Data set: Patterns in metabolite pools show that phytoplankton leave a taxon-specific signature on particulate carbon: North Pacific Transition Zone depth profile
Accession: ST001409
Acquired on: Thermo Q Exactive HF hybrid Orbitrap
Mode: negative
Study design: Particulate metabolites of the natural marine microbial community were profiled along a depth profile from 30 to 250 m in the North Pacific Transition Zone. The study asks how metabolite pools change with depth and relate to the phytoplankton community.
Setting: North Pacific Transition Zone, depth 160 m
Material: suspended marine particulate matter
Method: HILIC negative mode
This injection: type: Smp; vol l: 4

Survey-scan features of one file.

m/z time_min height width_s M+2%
227.566 21.09 2.2e5 50 -
189.078 21.09 1.5e5 11 -
65.997 21.10 1.9e5 8 -
114.019 21.10 1.4e5 17 -
177.078 21.12 1.6e5 6 -
302.035 21.12 1.2e5 8 -
61.027 21.13 3.5e5 27 -
137.035 21.13 1.1e5 13 -
212.835 21.15 1.6e5 13 -
150.959 21.15 1.2e5 40 -
312.398 21.15 9.5e4 12 -
162.067 21.16 1.6e5 11 -
76.997 21.16 1.4e5 26 -
133.040 21.16 1.1e5 14 -
66.009 21.19 4.2e5 7 -
121.040 21.19 2.2e5 19 -
149.046 21.19 1.4e5 13 -
61.998 21.22 1.9e5 4 -
158.008 21.22 1.2e5 14 -
125.899 21.24 3.7e5 41 -
72.008 21.24 9.5e4 11 -
348.870 21.28 1.7e5 25 -
129.091 21.28 1.7e5 16 -
101.035 21.28 1.2e5 24 -
218.970 21.30 1.4e5 21 -
134.960 21.30 1.2e5 39 -
138.019 21.30 7.5e4 8 -
61.010 21.31 1.7e5 7 -
129.055 21.33 1.5e5 16 -
118.903 21.34 8.7e4 6 -
100.039 21.36 1.1e5 5 -
116.906 21.36 9.8e4 31 -
302.037 21.36 7.2e4 6 -
311.898 21.37 1.2e5 14 -
74.024 21.37 1.1e5 8 -
65.997 21.39 1.7e5 7 -
310.898 21.39 1.2e5 8 -
134.985 21.40 1.2e5 23 -
117.018 21.40 1.1e5 15 -
152.947 21.45 7.8e4 8 -
